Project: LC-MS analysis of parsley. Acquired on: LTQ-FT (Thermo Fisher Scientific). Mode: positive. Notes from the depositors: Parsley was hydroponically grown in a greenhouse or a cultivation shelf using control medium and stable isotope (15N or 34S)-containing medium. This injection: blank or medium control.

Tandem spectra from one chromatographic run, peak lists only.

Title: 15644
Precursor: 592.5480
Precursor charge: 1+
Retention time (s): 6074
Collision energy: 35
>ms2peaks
330.3494,"11";
574.6993,"100";
575.6611,"44";
576.6660,"4"

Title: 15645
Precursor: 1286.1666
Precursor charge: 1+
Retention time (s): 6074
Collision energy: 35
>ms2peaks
579.4590,"17";
916.5055,"67";
923.8739,"42";
975.9209,"25";
979.7417,"29";
996.4712,"56";
1032.4309,"100";
1052.8593,"39";
1101.1414,"39";
1187.9264,"47";
1199.4592,"91";
1226.0282,"20";
1228.8584,"39";
1232.6914,"23";
1239.6938,"47";
1241.9092,"39";
1243.0298,"67";
1269.1677,"39"

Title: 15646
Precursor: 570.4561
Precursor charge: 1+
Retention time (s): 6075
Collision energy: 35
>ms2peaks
177.1430,"3";
283.2043,"3";
371.2399,"100";
513.4095,"8";
514.4815,"4";
551.5799,"15";
552.6146,"15";
553.3458,"38"

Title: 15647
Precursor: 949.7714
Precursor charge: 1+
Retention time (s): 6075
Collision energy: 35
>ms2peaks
431.1914,"14";
447.1642,"5";
626.6778,"5";
697.6529,"14";
701.4958,"9";
717.5715,"3";
768.6993,"4";
896.8940,"4";
933.4017,"12";
934.3357,"5";
935.8130,"100"

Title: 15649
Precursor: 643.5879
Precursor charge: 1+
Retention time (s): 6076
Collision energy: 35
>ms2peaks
243.0168,"12";
255.2291,"18";
265.1121,"12";
282.3430,"27";
283.2247,"18";
286.8972,"15";
312.3573,"12";
415.2244,"63";
416.3644,"14";
532.9191,"15";
569.1883,"15";
583.6611,"13";
596.7483,"28";
597.3878,"35";
611.6530,"11";
624.6653,"55";
625.4858,"100";
626.3870,"18"

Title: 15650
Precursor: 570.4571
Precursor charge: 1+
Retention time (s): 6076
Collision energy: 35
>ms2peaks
283.2299,"5";
315.2338,"3";
371.2101,"100";
513.3629,"9";
514.3899,"5";
524.4662,"4";
551.6523,"17";
552.6183,"23";
553.3622,"40"

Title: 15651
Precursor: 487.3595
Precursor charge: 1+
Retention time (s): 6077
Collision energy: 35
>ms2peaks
237.0542,"3";
263.2627,"3";
305.2571,"100";
306.3062,"6";
375.2804,"7";
399.3986,"7";
413.1643,"6";
431.2365,"6";
443.4277,"4";
468.7321,"9";
469.4344,"29";
470.1229,"6"

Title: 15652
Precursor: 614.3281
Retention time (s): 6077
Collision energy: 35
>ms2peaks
220.9906,"4";
415.3475,"100";
439.2943,"5";
553.1620,"3";
567.7521,"7";
577.4625,"3";
595.5401,"24";
596.5178,"20";
597.3585,"31"

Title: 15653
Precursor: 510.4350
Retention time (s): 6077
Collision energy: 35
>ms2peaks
177.1163,"5";
283.2224,"100";
464.3665,"6";
465.2891,"20";
491.9249,"14"

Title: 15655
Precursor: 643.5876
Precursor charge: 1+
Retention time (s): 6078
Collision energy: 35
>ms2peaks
253.0233,"12";
255.2794,"12";
282.2206,"14";
283.1729,"21";
371.3285,"17";
391.0193,"14";
415.2650,"86";
416.2954,"18";
526.6985,"11";
583.4999,"12";
585.5024,"11";
596.8286,"52";
597.7681,"27";
611.3737,"13";
615.0222,"14";
624.6088,"61";
625.3232,"69";
626.0258,"100"

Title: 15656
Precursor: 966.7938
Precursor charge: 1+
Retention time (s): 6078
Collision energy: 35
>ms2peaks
431.3688,"14";
432.1862,"20";
636.8870,"18";
669.7217,"33";
671.8734,"17";
684.4337,"24";
719.5742,"23";
738.4380,"13";
740.1981,"39";
740.9001,"22";
741.5097,"14";
756.3467,"23";
907.7087,"17";
910.7136,"24";
948.8253,"100";
949.6505,"66";
951.1140,"40";
952.1266,"16"

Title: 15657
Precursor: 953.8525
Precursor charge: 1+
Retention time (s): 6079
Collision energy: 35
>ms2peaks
431.0163,"6";
432.0837,"11";
433.1290,"4";
697.5323,"3";
698.6268,"11";
702.4919,"8";
934.7053,"7";
935.8807,"10";
936.9079,"100";
937.9357,"23"

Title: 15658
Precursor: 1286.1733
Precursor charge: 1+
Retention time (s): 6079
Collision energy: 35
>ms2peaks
597.8588,"24";
680.5204,"30";
693.6296,"25";
806.2896,"17";
832.0093,"12";
922.5654,"11";
966.5959,"37";
989.9818,"34";
1006.0856,"57";
1007.8757,"69";
1008.5406,"29";
1036.8989,"15";
1099.2115,"19";
1112.4980,"30";
1145.3511,"39";
1189.5127,"68";
1242.2498,"100";
1269.7736,"68"

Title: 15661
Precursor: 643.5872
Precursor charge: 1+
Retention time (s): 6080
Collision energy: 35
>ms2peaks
282.1818,"25";
283.2778,"23";
309.1042,"24";
374.4143,"16";
390.4083,"17";
415.2672,"96";
416.4037,"20";
555.4036,"15";
568.8534,"19";
583.6413,"16";
585.5511,"16";
596.9190,"60";
597.6661,"24";
607.3068,"26";
611.4489,"20";
624.6398,"90";
625.4016,"100";
626.3787,"40"

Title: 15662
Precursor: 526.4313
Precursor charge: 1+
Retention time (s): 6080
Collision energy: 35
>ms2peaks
327.2797,"100";
507.5291,"7";
508.6084,"18";
509.2369,"35"

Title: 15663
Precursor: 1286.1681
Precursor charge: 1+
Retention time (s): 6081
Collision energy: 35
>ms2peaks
863.6332,"12";
907.1814,"68";
925.4148,"41";
954.2651,"14";
1055.1886,"19";
1065.3867,"100";
1109.8242,"35";
1127.5938,"13";
1225.2773,"29";
1227.7712,"88";
1239.5048,"70";
1249.2506,"19";
1250.2407,"19";
1255.0734,"78";
1268.5985,"18";
1269.7278,"30"

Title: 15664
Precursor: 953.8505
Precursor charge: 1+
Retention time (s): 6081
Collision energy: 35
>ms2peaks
431.3005,"6";
432.2206,"6";
433.1666,"4";
449.0306,"4";
684.2358,"5";
697.5262,"7";
698.6368,"17";
699.6715,"4";
701.3610,"9";
702.1337,"8";
702.7601,"9";
893.8364,"6";
934.6965,"7";
936.3757,"44";
936.9852,"100";
937.8843,"28"

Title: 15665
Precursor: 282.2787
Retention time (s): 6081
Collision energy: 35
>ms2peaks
94.9616,"4";
109.1473,"4";
111.0815,"5";
123.1257,"4";
135.1191,"7";
137.0762,"4";
142.0535,"4";
149.1237,"10";
163.1044,"9";
170.1262,"6";
177.1931,"5";
184.1574,"5";
191.0634,"5";
198.0902,"3";
212.1455,"4";
226.2211,"3";
247.2889,"87";
265.1549,"100"

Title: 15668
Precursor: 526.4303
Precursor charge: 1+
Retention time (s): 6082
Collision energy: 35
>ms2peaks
327.2664,"100";
508.7071,"11";
509.3570,"35"

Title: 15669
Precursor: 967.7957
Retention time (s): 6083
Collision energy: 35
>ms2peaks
431.2094,"24";
448.9170,"21";
449.8558,"17";
526.2787,"17";
685.7441,"21";
697.5892,"17";
738.4489,"21";
740.6926,"55";
752.4618,"18";
853.7775,"16";
856.1254,"17";
865.7891,"19";
870.2907,"18";
910.4389,"25";
948.8750,"100";
949.7454,"94";
950.8934,"78";
951.9780,"48"

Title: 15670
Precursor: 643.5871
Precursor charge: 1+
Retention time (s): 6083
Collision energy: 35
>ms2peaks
219.2165,"13";
377.1198,"14";
389.3022,"13";
415.1838,"14";
416.3198,"14";
419.0869,"14";
517.7335,"14";
584.3864,"13";
585.7126,"25";
587.6816,"13";
598.5614,"16";
600.2064,"16";
608.6512,"38";
609.6675,"13";
611.7928,"17";
625.6313,"94";
626.6721,"100";
627.5704,"77"

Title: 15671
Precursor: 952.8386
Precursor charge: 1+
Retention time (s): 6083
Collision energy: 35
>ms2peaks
431.1044,"15";
447.0757,"6";
449.0281,"4";
682.8545,"3";
697.7101,"15";
701.3594,"13";
933.4647,"4";
935.8226,"100";
937.0275,"24"

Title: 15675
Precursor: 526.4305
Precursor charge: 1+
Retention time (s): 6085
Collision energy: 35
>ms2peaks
327.3193,"100";
507.6552,"3";
508.6109,"7";
509.2758,"45"

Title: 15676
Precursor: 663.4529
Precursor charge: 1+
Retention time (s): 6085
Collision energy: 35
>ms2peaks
495.4632,"6";
551.3647,"58";
605.6922,"4";
607.3679,"100";
645.6439,"6"

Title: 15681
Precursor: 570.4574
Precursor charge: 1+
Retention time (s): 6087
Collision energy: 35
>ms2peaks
371.2264,"100";
513.3712,"7";
514.4497,"3";
551.7503,"14";
552.5574,"4";
553.2225,"38"

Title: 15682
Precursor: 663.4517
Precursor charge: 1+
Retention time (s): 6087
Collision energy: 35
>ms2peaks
495.3914,"7";
551.3053,"58";
607.4430,"100";
644.5561,"5";
645.6552,"7"

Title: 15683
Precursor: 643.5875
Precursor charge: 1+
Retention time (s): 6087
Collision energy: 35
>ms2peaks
264.9756,"11";
373.4234,"10";
389.2076,"13";
415.4428,"13";
416.3149,"10";
434.2399,"12";
459.4020,"15";
541.0501,"11";
545.1962,"14";
587.6131,"11";
594.5180,"13";
595.4174,"12";
597.8612,"19";
599.2944,"14";
608.6928,"13";
625.6492,"56";
626.4208,"88";
627.2680,"100"

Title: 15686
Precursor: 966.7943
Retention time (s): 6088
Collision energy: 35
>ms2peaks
309.2747,"15";
431.1437,"62";
683.4061,"28";
686.7841,"14";
697.7238,"21";
701.4973,"18";
729.4473,"16";
737.4676,"16";
739.5156,"50";
740.5148,"21";
755.5402,"19";
821.7889,"18";
835.9083,"17";
930.6460,"17";
947.7267,"100";
948.7502,"67";
949.8257,"89";
950.6599,"43"

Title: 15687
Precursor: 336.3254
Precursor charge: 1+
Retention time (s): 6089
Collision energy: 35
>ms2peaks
123.0383,"5";
135.0681,"6";
149.1588,"5";
170.0569,"6";
179.0435,"5";
189.1559,"6";
196.2306,"5";
198.2256,"8";
212.2406,"6";
221.2288,"7";
226.2817,"8";
235.2386,"5";
240.2419,"12";
252.2546,"7";
266.2404,"7";
280.2489,"8";
301.3081,"100";
318.7246,"32"

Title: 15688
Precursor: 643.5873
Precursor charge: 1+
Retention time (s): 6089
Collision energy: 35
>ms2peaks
278.9880,"13";
327.3716,"25";
416.3021,"16";
434.2182,"20";
451.6920,"18";
551.1257,"15";
568.5136,"23";
577.7725,"13";
582.6380,"18";
585.8679,"23";
587.6002,"14";
597.5297,"20";
598.4931,"26";
600.5875,"18";
609.2673,"19";
625.8156,"100";
626.6431,"92";
627.5908,"94"

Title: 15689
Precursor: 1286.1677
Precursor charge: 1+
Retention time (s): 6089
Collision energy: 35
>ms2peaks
541.1421,"36";
706.4686,"52";
801.8242,"100";
922.1885,"47";
1003.8584,"29";
1069.7500,"71";
1086.1322,"59";
1128.4771,"86";
1184.2954,"13";
1186.5831,"36";
1227.7006,"13";
1228.3846,"62";
1240.9010,"69";
1268.1736,"66";
1269.0209,"17";
1270.5366,"58"

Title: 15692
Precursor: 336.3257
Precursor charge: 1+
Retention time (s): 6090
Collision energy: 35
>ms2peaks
212.2215,"4";
226.2180,"4";
240.2474,"5";
254.2730,"4";
280.3331,"4";
301.3086,"47";
319.2482,"100"

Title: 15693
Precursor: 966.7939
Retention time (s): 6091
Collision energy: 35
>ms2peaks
323.2684,"18";
431.0683,"46";
683.7263,"23";
697.6471,"25";
711.6030,"15";
713.7175,"17";
714.9612,"18";
737.4002,"55";
738.3732,"23";
739.5610,"26";
740.8914,"16";
802.5263,"17";
909.7322,"37";
922.1455,"15";
947.7102,"100";
948.8911,"75";
949.8824,"71";
950.8943,"39"

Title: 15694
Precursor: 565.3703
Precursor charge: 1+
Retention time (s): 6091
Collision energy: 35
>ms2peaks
253.1675,"100";
254.2083,"10";
295.1681,"6";
297.0633,"3";
310.2905,"3";
504.7402,"4";
546.6138,"18";
547.5527,"57";
548.4957,"17"

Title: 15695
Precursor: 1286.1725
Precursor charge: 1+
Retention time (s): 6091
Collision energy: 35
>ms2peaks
600.3326,"32";
652.8810,"71";
712.8960,"30";
743.0477,"59";
780.4553,"26";
858.0911,"100";
861.6426,"34";
937.2274,"28";
970.6855,"47";
1033.6001,"93";
1108.8376,"51";
1124.8230,"35";
1131.7434,"45";
1137.5898,"76";
1139.8187,"45";
1227.2925,"37";
1268.2800,"69";
1269.8551,"69"

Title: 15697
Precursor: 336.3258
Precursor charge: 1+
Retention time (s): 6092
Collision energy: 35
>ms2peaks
198.1589,"4";
205.2230,"3";
212.1519,"4";
238.2479,"3";
240.2971,"5";
254.3128,"3";
266.2972,"3";
319.3051,"100"

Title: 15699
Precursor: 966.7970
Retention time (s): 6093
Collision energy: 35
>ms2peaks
431.1181,"57";
449.2999,"29";
526.4133,"17";
667.4147,"14";
683.3514,"63";
684.4722,"18";
697.7267,"19";
737.2112,"18";
739.5474,"37";
740.7313,"15";
751.8865,"30";
753.7376,"20";
755.1680,"18";
947.7712,"100";
948.5812,"70";
949.5408,"77";
950.2697,"61";
951.0637,"33"

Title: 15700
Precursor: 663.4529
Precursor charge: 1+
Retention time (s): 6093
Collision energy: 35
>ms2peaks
495.2765,"4";
551.3770,"53";
606.8435,"8";
607.4910,"100";
644.7822,"9";
645.6985,"5"

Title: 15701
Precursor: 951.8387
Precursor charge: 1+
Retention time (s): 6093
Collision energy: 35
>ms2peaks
431.1483,"16";
433.2715,"4";
449.1693,"5";
683.3080,"6";
697.6654,"14";
701.4592,"14";
933.9360,"9";
935.2322,"10";
935.8555,"100";
936.9763,"31"

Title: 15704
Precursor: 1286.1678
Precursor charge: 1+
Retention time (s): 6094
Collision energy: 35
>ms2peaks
379.4088,"87";
679.6793,"23";
728.2369,"63";
857.7566,"100";
931.1820,"25";
956.3352,"35";
1032.7878,"43";
1098.1630,"24";
1103.5002,"46";
1112.4529,"24";
1129.2776,"28";
1141.8967,"23";
1149.6439,"99";
1223.4470,"41";
1228.3260,"24";
1240.3650,"97";
1243.8032,"58";
1268.5808,"31"

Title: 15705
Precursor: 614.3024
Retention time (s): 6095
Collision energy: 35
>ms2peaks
227.1448,"12";
249.2328,"13";
283.2487,"18";
310.1609,"16";
415.2369,"73";
496.3237,"12";
545.7968,"14";
553.5651,"14";
557.2896,"14";
564.3435,"14";
567.6216,"28";
568.5402,"33";
572.6732,"12";
577.4869,"17";
578.5517,"19";
595.5378,"100";
596.3950,"80";
597.4140,"46"

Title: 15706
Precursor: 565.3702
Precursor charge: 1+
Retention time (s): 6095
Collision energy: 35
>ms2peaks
237.1876,"6";
253.0892,"100";
254.0769,"10";
281.3470,"9";
282.2842,"4";
295.0822,"3";
309.3295,"9";
327.3914,"3";
546.4805,"12";
547.5308,"45";
548.6060,"12"

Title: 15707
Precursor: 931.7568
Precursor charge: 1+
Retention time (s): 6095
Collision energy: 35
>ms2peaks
444.6821,"28";
446.8261,"47";
603.5413,"48";
648.4802,"48";
739.8760,"31";
769.2037,"26";
773.8431,"47";
825.8286,"42";
827.0756,"26";
856.6806,"47";
871.1339,"47";
873.0657,"52";
886.0585,"57";
886.7835,"36";
895.8141,"35";
912.7047,"100";
913.6609,"72";
914.2812,"44"

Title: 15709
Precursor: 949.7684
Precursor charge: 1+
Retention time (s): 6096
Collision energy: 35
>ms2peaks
431.1051,"13";
683.2787,"6";
697.5905,"6";
701.5901,"8";
896.4161,"5";
933.0067,"6";
933.8082,"5";
935.8105,"100"

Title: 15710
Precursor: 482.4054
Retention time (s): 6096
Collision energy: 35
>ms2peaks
253.3011,"4";
283.1202,"100";
463.5023,"5";
464.7491,"33";
465.3909,"75"

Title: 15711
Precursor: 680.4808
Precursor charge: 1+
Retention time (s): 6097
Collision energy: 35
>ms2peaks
420.3875,"6";
430.4271,"16";
494.6586,"6";
525.5112,"9";
540.3126,"6";
550.6352,"6";
564.0435,"6";
568.4698,"19";
595.5584,"6";
607.4134,"6";
619.7309,"15";
623.5321,"18";
624.5159,"15";
634.2643,"6";
644.3688,"9";
661.7971,"100";
662.8058,"44";
663.6895,"8"

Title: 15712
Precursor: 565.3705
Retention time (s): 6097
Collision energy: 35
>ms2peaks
237.1748,"9";
253.1180,"100";
254.1652,"15";
295.1817,"6";
299.3436,"5";
327.3459,"5";
453.1019,"3";
533.3995,"4";
546.7820,"17";
547.5712,"53";
548.5732,"13"

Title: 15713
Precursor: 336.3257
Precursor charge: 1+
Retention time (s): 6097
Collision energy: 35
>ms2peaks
135.1510,"5";
149.0809,"3";
184.0753,"3";
189.2133,"3";
198.1750,"3";
212.2529,"3";
226.1887,"4";
238.1844,"3";
240.1775,"3";
254.2627,"3";
277.1860,"3";
301.3071,"41";
302.3729,"28";
319.2730,"100";
320.3363,"67"

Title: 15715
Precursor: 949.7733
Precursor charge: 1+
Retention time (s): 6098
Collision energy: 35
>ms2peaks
431.1218,"13";
446.9357,"4";
697.6710,"12";
701.2665,"3";
932.4411,"4";
933.6172,"5";
934.8240,"9";
935.9300,"100"

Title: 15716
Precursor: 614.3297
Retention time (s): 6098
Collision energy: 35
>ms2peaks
263.2363,"11";
281.1779,"11";
308.3594,"10";
415.2509,"65";
427.0598,"9";
441.2432,"14";
515.4302,"11";
553.4904,"14";
565.3541,"11";
566.2857,"11";
567.5914,"31";
568.3904,"37";
569.3672,"12";
577.4269,"10";
578.5131,"13";
595.6340,"100";
596.5607,"88";
597.3437,"60"

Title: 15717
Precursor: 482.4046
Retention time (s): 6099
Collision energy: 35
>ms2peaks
225.2039,"6";
283.1172,"77";
465.1298,"100"

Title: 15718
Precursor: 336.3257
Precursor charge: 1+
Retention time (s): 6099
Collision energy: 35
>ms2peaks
109.0611,"3";
135.0390,"4";
149.1446,"3";
175.1122,"3";
184.1428,"3";
189.1948,"3";
198.2238,"3";
212.1821,"4";
224.2208,"4";
226.0767,"3";
277.2791,"3";
301.3296,"42";
302.3204,"38";
319.2701,"100";
320.3949,"71"

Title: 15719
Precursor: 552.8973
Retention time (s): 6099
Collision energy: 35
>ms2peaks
267.0564,"8";
340.3594,"8";
365.1340,"8";
380.3577,"8";
452.4814,"8";
466.2490,"8";
478.1551,"6";
489.0850,"27";
494.3952,"6";
495.4083,"36";
496.3806,"92";
497.3514,"14";
507.4329,"36";
516.3672,"17";
517.4301,"18";
521.5111,"19";
534.5887,"100";
535.6348,"59"

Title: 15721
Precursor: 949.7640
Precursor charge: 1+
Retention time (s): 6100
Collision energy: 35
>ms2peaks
431.0935,"13";
446.7177,"3";
449.1359,"5";
450.4910,"3";
565.5317,"4";
671.3361,"3";
697.5724,"21";
698.5495,"4";
701.6163,"11";
751.2877,"7";
891.6343,"3";
896.5023,"3";
905.6060,"3";
933.1270,"15";
934.1120,"9";
935.2698,"13";
935.9580,"100"

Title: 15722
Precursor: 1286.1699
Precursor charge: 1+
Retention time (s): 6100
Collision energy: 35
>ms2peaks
509.5630,"42";
526.4809,"25";
796.8220,"38";
825.5922,"11";
826.5716,"75";
836.8445,"30";
872.3137,"60";
881.6412,"11";
901.3984,"18";
1003.0491,"45";
1004.3210,"76";
1005.9862,"88";
1016.2695,"100";
1044.8728,"20";
1061.9529,"51";
1105.0334,"24";
1241.8936,"23";
1252.6230,"24"

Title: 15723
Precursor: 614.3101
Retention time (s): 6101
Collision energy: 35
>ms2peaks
282.3099,"10";
306.8395,"10";
415.2877,"39";
525.2797,"14";
539.4295,"7";
553.7003,"15";
555.5931,"12";
557.5743,"11";
564.2482,"8";
567.6426,"40";
568.4208,"12";
569.4287,"7";
577.4072,"17";
578.4239,"15";
581.8711,"13";
595.5352,"90";
596.5670,"100";
597.4850,"26"

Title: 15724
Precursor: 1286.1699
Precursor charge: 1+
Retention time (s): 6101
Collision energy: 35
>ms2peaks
383.3908,"40";
439.4574,"29";
494.8137,"56";
547.5839,"77";
802.4830,"84";
1003.0000,"100";
1005.7977,"61";
1007.8756,"37";
1033.3469,"27";
1066.8928,"23";
1114.0575,"51";
1119.5620,"26";
1182.3743,"42";
1187.8179,"41";
1229.0558,"50";
1234.6578,"100";
1241.7812,"84";
1242.8805,"43"

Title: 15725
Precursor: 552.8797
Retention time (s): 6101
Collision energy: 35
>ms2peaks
283.2643,"13";
380.3252,"10";
451.0645,"18";
465.6671,"10";
483.1885,"10";
489.4446,"20";
495.4841,"21";
496.4005,"86";
505.2739,"12";
507.3653,"37";
510.6793,"10";
511.4332,"11";
517.2376,"14";
520.5104,"15";
521.4642,"13";
533.9044,"16";
534.5206,"100";
535.3967,"58"

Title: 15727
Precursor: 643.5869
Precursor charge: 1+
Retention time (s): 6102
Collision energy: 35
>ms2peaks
282.3468,"18";
283.8523,"11";
302.2269,"7";
327.4006,"6";
378.2993,"5";
389.1630,"6";
408.9422,"6";
411.3200,"11";
415.0121,"10";
433.0563,"8";
509.5424,"6";
511.4334,"5";
596.6547,"41";
606.9176,"6";
607.6632,"8";
614.6845,"8";
624.7488,"43";
625.6247,"100"

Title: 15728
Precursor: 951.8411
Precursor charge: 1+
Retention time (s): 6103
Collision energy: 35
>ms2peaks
431.1075,"9";
432.1179,"8";
432.9943,"4";
449.2798,"5";
653.7547,"4";
697.6169,"4";
698.5894,"9";
701.4446,"4";
702.5905,"7";
935.5520,"5";
936.8300,"100";
937.9248,"24"
